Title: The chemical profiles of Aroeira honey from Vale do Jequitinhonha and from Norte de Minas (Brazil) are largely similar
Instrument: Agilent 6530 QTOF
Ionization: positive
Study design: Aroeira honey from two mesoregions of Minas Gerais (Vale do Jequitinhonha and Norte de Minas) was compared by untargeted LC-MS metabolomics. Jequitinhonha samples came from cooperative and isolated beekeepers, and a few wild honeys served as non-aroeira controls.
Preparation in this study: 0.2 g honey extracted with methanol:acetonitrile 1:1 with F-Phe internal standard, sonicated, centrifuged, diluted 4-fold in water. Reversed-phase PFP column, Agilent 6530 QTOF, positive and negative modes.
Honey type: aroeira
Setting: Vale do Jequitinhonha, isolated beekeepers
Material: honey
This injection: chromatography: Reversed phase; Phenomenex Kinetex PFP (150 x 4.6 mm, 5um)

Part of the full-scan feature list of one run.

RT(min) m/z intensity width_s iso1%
3.38 476.138 1.4e3 3 -
3.38 398.156 1.4e3 3 -
3.38 423.092 1.4e3 3 -
3.38 318.126 1.3e3 3 -
3.38 423.153 1.1e3 4 -
3.39 122.096 2.7e3 9 -
3.39 330.056 1.8e3 2 34
3.39 102.128 1.5e3 8 -
3.39 555.152 1.1e3 6 -
3.39 303.112 1.1e3 3 -
3.39 231.086 9.8e2 5 -
3.39 144.065 9.6e2 8 -
3.40 158.154 1.1e3 5 -
3.40 196.951 1.3e3 3 -
3.40 140.987 1.3e3 3 -
3.41 193.930 1.0e3 9 -
3.41 124.963 9.9e2 4 -
3.42 275.108 9.6e2 6 -
3.43 234.150 1.9e3 4 -
3.43 167.034 1.2e3 37 -
3.43 122.055 1.1e3 9 -
3.43 441.298 1.0e3 11 -
3.44 219.047 1.4e3 13 -
3.44 130.991 1.4e3 6 -
3.44 134.062 1.2e3 6 -
3.44 219.020 1.1e3 5 -
3.44 435.054 1.0e3 7 -
3.44 252.955 1.0e3 7 -
3.46 240.943 3.0e3 82 -
3.46 110.069 1.5e3 9 -
3.46 204.057 1.4e3 6 -
3.46 196.955 1.1e3 6 -
3.46 311.139 1.1e3 18 -
3.46 145.050 1.0e3 27 -
3.46 136.063 1.1e3 6 -
3.46 419.316 1.0e3 9 -
3.46 281.053 9.3e2 5 -
3.47 414.270 2.1e3 35 -
3.47 258.112 1.2e3 7 -
3.47 198.932 1.1e3 22 -
3.48 175.919 1.7e3 8 -
3.48 353.303 1.0e3 32 -
3.49 106.970 1.0e3 3 -
3.49 142.907 9.4e2 5 -
3.50 122.966 2.2e3 13 -
3.50 125.929 1.3e3 16 -
3.50 102.945 1.2e3 3 -
3.50 136.060 1.2e3 12 -
3.51 109.944 2.0e3 15 -
3.51 297.240 1.3e3 15 -
3.52 244.944 1.6e3 7 -
3.52 158.993 1.0e3 3 -
3.53 204.054 1.5e3 7 -
3.53 113.020 9.5e2 4 -
3.54 367.112 9.5e2 5 -
3.55 106.973 1.2e3 8 -
3.55 114.947 1.0e3 4 -
3.56 142.948 1.2e3 19 -
3.56 124.991 1.0e3 15 -
3.56 111.045 1.1e3 9 -
3.56 254.994 1.1e3 30 -
3.58 127.073 1.0e3 16 -
3.58 114.951 9.8e2 5 -
3.59 204.059 1.5e3 5 -
3.59 142.905 9.4e2 3 -
3.60 114.065 1.7e3 20 -
3.60 149.058 1.3e3 4 -
3.62 122.055 1.3e3 7 -
3.62 218.931 9.6e2 5 -
3.62 146.090 9.5e2 6 -
3.62 110.065 1.6e3 4 -
3.62 383.150 1.3e3 9 -
3.64 140.957 2.6e3 128 -
3.64 233.138 1.3e3 3 -
3.65 219.049 1.4e3 7 -
3.65 158.998 1.2e3 11 -
3.65 185.042 9.9e2 4 -
3.65 256.082 9.4e2 4 -
3.66 204.057 1.1e3 13 -
3.66 234.907 1.1e3 8 -
3.66 144.100 9.8e2 5 -
3.66 122.950 9.5e2 4 -
3.67 114.947 1.3e3 11 -
3.67 124.040 1.3e3 16 -
3.67 105.034 1.3e3 9 -
3.67 274.093 1.3e3 7 -
3.68 279.159 1.5e3 10 -
3.68 113.000 1.2e3 12 -
3.69 130.050 3.0e3 7 -
3.69 265.025 1.3e3 4 -
3.69 107.050 1.3e3 4 -
3.69 256.086 1.2e3 7 -
3.70 238.074 1.8e3 5 -
3.70 196.953 1.2e3 8 -
3.70 124.936 9.7e2 15 -
3.70 446.798 9.3e2 3 -
3.71 134.061 9.5e2 8 -
3.72 137.046 1.8e3 7 -
3.72 140.985 1.1e3 3 -
3.73 265.022 1.3e3 3 -
3.73 186.968 1.0e3 16 -
3.73 180.978 9.5e2 5 -
3.73 144.103 1.1e3 9 -
3.74 255.270 1.1e3 4 -
3.76 122.055 1.1e3 6 -
3.76 126.965 9.7e2 4 -
3.77 152.981 1.4e3 25 -
3.77 527.158 1.3e3 14 -
3.77 130.994 9.3e2 9 -
3.78 104.010 1.9e3 5 -
3.78 329.083 1.9e3 6 -
3.78 265.025 1.5e3 7 -
3.78 276.144 1.3e3 9 -
3.78 110.956 1.1e3 14 -
3.78 154.976 1.1e3 16 -
3.78 149.062 1.4e3 6 -
3.78 382.145 1.4e3 4 -
3.78 106.972 1.2e3 12 -
3.78 168.951 1.0e3 8 -
3.79 219.045 1.2e3 3 -
3.79 441.298 1.1e3 17 75
3.79 180.973 1.1e3 10 -
3.80 114.066 1.4e3 14 -
3.81 146.096 1.1e3 11 -
3.82 116.071 2.7e3 7 -
3.82 137.964 1.0e3 31 -
3.82 243.940 9.3e2 46 -
3.83 226.072 1.3e3 10 -
3.83 142.949 1.2e3 19 -
3.83 116.932 1.4e3 13 -
3.83 233.139 1.1e3 5 -
3.84 407.117 1.3e3 13 -
3.85 275.109 1.6e3 6 -
3.85 226.070 1.3e3 11 -
3.85 126.968 9.9e2 12 -
3.85 124.963 9.4e2 10 -
3.86 315.158 1.5e3 17 -
3.87 122.097 2.3e3 11 -
3.87 329.173 2.1e3 4 -
3.87 109.944 1.9e3 6 -
3.87 297.240 1.6e3 10 -
3.88 309.124 1.1e3 23 -
3.88 109.101 1.0e3 13 -
3.88 250.086 9.6e2 3 -
3.89 122.056 1.5e3 4 -
3.90 126.988 9.3e2 12 -
3.91 152.985 1.2e3 3 -
3.91 125.928 1.1e3 6 -
3.92 124.041 1.1e3 19 -
3.92 158.997 1.1e3 5 -
3.93 111.045 9.7e2 23 -
3.94 113.035 1.6e3 9 -
3.94 265.026 1.3e3 5 -
3.94 149.062 1.3e3 3 -
3.94 366.111 9.7e2 8 -
3.95 316.995 1.5e3 23 -
3.95 185.044 1.0e3 3 -
3.95 217.107 1.0e3 24 -
3.96 105.035 1.3e3 7 -
3.97 144.981 1.0e3 14 -
3.97 186.968 1.0e3 3 -
3.98 234.149 2.4e3 48 -
3.98 110.070 2.4e3 6 -
3.98 152.982 1.3e3 8 -
3.99 122.967 2.0e3 29 -
3.99 265.023 1.6e3 9 -
4.00 138.964 3.2e3 43 -
4.00 137.046 1.6e3 6 -
4.00 255.269 1.4e3 4 -
4.00 198.929 1.0e3 8 -
4.00 223.065 9.6e2 4 -
4.00 207.031 1.1e3 8 -
4.01 244.944 1.6e3 6 -
4.02 382.147 2.0e3 35 -
4.03 233.137 1.0e3 13 -
4.03 180.975 9.6e2 13 -
4.04 198.932 1.1e3 15 -
4.05 188.879 9.4e2 8 -
4.06 120.954 2.9e3 94 -
4.06 110.009 1.5e3 10 -
4.06 174.992 1.1e3 22 -
4.06 134.942 9.2e2 8 -
4.07 142.948 1.2e3 8 -
4.07 338.342 1.1e3 9 -
4.07 196.954 9.5e2 10 -
4.08 234.908 1.2e3 19 -
4.08 112.999 1.2e3 10 -
4.09 141.004 1.7e3 4 -
4.09 407.116 1.3e3 12 -
4.09 329.085 1.1e3 11 -
4.09 122.949 9.2e2 5 -
4.10 265.025 1.1e3 7 -
4.10 294.153 9.4e2 10 -
4.11 309.124 1.2e3 13 -
4.11 106.971 1.0e3 8 -
4.12 244.941 1.9e3 43 -
4.12 110.072 1.8e3 9 -
4.12 109.103 1.2e3 3 -
4.14 137.967 1.1e3 4 -
4.15 241.944 2.4e3 95 -
4.15 116.932 1.2e3 8 -
4.15 219.049 1.1e3 16 -
4.16 315.157 1.4e3 22 -
4.16 132.004 9.6e2 6 -
4.17 109.944 2.5e3 2 -
4.17 141.003 2.1e3 41 -
4.17 122.097 2.0e3 10 -
4.17 105.034 1.2e3 29 -
4.18 102.944 1.4e3 36 -
4.18 125.928 1.2e3 6 -
4.18 216.124 9.3e2 11 -
4.19 156.981 2.2e3 8 -
4.19 113.002 9.5e2 4 -
4.21 126.967 1.0e3 7 -
4.21 308.113 1.2e3 12 -
4.22 326.126 1.9e3 9 29
4.22 107.067 1.0e3 7 -
4.22 236.150 9.8e2 5 -
4.22 207.034 9.4e2 9 -
4.23 316.999 1.3e3 3 -
4.24 157.008 1.3e3 14 -
4.24 220.923 1.0e3 8 -
4.25 100.933 1.9e3 67 -
4.25 137.965 1.3e3 3 -
4.25 245.078 1.2e3 4 -
4.26 113.964 2.6e3 10 -
4.26 382.149 1.3e3 6 41
4.26 233.135 1.1e3 3 -
4.27 344.138 1.1e3 2 -
4.27 316.993 1.1e3 2 -
4.29 441.297 1.0e3 17 -
4.29 160.112 9.8e2 21 -
4.30 233.138 9.7e2 4 -
4.31 311.139 9.6e2 12 -
4.32 104.009 1.7e3 18 -
4.32 137.064 1.2e3 10 -
4.32 142.949 1.1e3 29 -
4.32 216.124 1.0e3 3 -
4.33 142.946 1.2e3 5 -
4.33 265.024 1.2e3 8 -
4.34 316.997 1.3e3 4 -
4.34 218.930 1.0e3 6 -
4.34 141.959 1.0e3 15 -
4.35 223.064 1.2e3 7 -
4.36 282.134 1.1e3 9 -
4.36 277.145 9.8e2 4 -
4.37 122.948 1.2e3 10 -
4.37 234.905 1.1e3 4 -
4.37 168.953 1.0e3 6 -
4.38 100.957 1.5e3 22 -
4.38 441.802 1.4e3 27 41
4.39 300.145 1.0e3 11 -
4.40 193.930 1.5e3 18 -
4.40 233.137 1.3e3 14 -
4.40 130.009 1.2e3 4 -
4.40 137.066 1.1e3 7 -
4.41 204.056 1.0e3 6 -
4.42 414.268 1.5e3 4 -
4.42 250.880 9.8e2 13 -
4.43 106.972 1.3e3 19 -
4.43 196.953 1.0e3 26 -
4.43 134.941 9.3e2 17 -
4.44 122.967 2.5e3 25 -
4.45 122.097 3.0e3 3 -
4.45 393.298 2.5e3 18 -
4.45 109.944 2.1e3 3 -
4.45 125.928 1.6e3 4 -
4.45 255.268 1.3e3 11 -
4.45 109.102 1.3e3 4 -
4.45 133.066 1.2e3 4 -
4.45 245.078 1.2e3 2 -
4.45 234.908 1.2e3 5 -
4.45 579.291 1.1e3 3 -
4.45 129.055 1.1e3 14 -
4.46 329.173 2.1e3 12 33
4.46 315.157 1.8e3 11 27
4.46 273.219 1.1e3 12 -
4.47 141.961 9.3e2 3 -
4.48 161.060 2.3e3 6 -
4.48 414.270 1.8e3 26 -
4.48 943.992 1.1e3 13 37
4.49 167.035 1.3e3 12 -
4.49 170.995 1.3e3 5 -
4.51 407.115 1.2e3 6 -
4.52 419.318 1.3e3 6 35
4.52 353.302 1.1e3 17 -
4.53 132.102 2.5e3 14 -
4.53 265.022 1.1e3 3 -
4.54 441.297 9.3e2 19 -
4.54 234.907 1.3e3 8 -
4.55 297.241 2.2e3 18 -
4.56 391.285 2.6e3 83 -
4.56 122.097 2.1e3 21 -
4.56 109.944 1.5e3 21 -
4.56 154.977 9.4e2 11 -
4.57 279.159 2.1e3 5 -
4.57 273.185 1.7e3 8 -
4.57 144.103 1.1e3 28 -
4.57 271.268 9.6e2 4 -
4.59 127.074 1.3e3 8 -
4.59 309.127 1.2e3 4 -
4.59 142.905 9.9e2 12 -
4.59 168.952 9.6e2 8 -
4.59 219.046 9.6e2 7 -
4.59 157.007 9.3e2 9 -
4.59 152.904 3.0e3 174 -
4.60 265.024 1.3e3 7 -
4.60 188.881 9.9e2 18 -
4.61 109.029 9.4e2 7 -
4.62 248.150 1.3e3 4 -
4.62 216.125 1.0e3 7 -
4.62 216.943 9.5e2 5 -
4.64 130.066 1.1e3 5 -
4.65 122.946 1.1e3 5 -
4.66 234.149 2.3e3 36 -
4.66 175.086 1.2e3 4 -
4.66 279.163 9.2e2 4 -
4.67 170.996 9.7e2 17 -
4.69 316.995 1.9e3 10 -
4.69 223.063 1.1e3 3 -
4.70 149.062 1.5e3 5 -
4.70 255.266 1.0e3 6 -
4.70 218.932 9.5e2 16 -
4.70 269.107 1.6e3 9 -
4.70 122.966 1.6e3 19 -
4.71 250.878 1.0e3 6 -
4.72 133.928 2.3e3 4 -
4.74 157.007 1.3e3 6 -
4.75 219.049 1.1e3 20 -
4.75 328.131 1.7e3 8 -
4.75 198.931 1.1e3 33 -
4.76 116.932 1.4e3 19 -
4.77 105.035 1.1e3 3 -
4.77 216.123 9.5e2 7 -
4.78 122.056 1.1e3 5 -
4.79 167.034 1.6e3 5 -
4.79 127.072 1.0e3 4 -
4.79 110.012 9.3e2 4 -
4.80 309.122 1.4e3 24 -
4.80 121.099 1.0e3 7 -
4.80 154.975 1.0e3 24 -
4.81 166.960 1.9e3 44 -
4.81 298.128 1.5e3 19 -
4.81 124.040 1.3e3 7 -
4.81 152.981 1.7e3 18 -
4.81 316.139 1.3e3 6 -
4.81 441.802 1.1e3 17 -
4.82 273.185 9.6e2 18 -
4.85 127.073 1.2e3 13 -
4.85 346.140 9.5e2 13 -
4.85 126.969 9.3e2 11 -
4.86 122.067 1.6e3 9 -
4.86 138.089 1.1e3 8 -
4.86 236.149 1.1e3 4 -
4.86 237.088 3.6e3 7 -
4.86 148.043 1.1e3 6 -
4.86 255.269 9.8e2 13 -
4.86 219.077 9.5e2 9 -
4.87 308.114 3.5e3 29 -
4.88 328.129 2.2e3 16 -
4.88 283.134 1.5e3 9 -
4.88 236.151 1.1e3 14 -
4.89 141.960 1.1e3 7 -
4.92 234.150 1.7e3 8 -
4.93 280.119 2.3e3 14 -
4.93 161.064 1.9e3 14 -
4.94 229.155 2.9e3 50 -
4.95 204.060 1.6e3 11 -
4.95 425.196 1.5e3 3 -
4.95 279.159 1.5e3 42 -
4.95 132.004 1.3e3 9 -
4.95 125.929 1.0e3 3 -
4.96 193.928 1.5e3 10 -
4.96 109.944 1.4e3 6 -
4.96 506.190 1.0e3 6 -
4.97 122.097 2.2e3 12 -
4.97 280.121 1.6e3 10 -
4.97 174.992 1.0e3 9 -
4.98 366.116 3.4e3 21 -
4.98 330.087 1.0e3 4 -
4.99 109.065 2.1e3 9 -
5.00 190.063 1.4e3 5 -
5.01 220.029 1.6e3 9 -
5.01 190.060 1.4e3 5 -
5.01 283.137 1.3e3 22 -
5.02 365.106 3.1e3 14 -
5.02 318.005 1.4e3 7 -
5.02 105.043 1.1e3 5 -
5.02 311.115 1.1e3 7 -
5.02 204.063 1.0e3 6 -
5.02 108.080 9.9e2 8 -
5.02 118.066 2.9e3 6 -
5.02 148.048 2.1e3 8 -
5.02 212.128 1.2e3 15 -
5.02 226.047 1.2e3 7 -
5.02 316.995 1.1e3 11 -
5.02 367.118 1.1e3 18 -
5.02 134.940 9.7e2 5 -
5.02 142.949 9.7e2 19 -
5.02 346.140 9.3e2 15 -
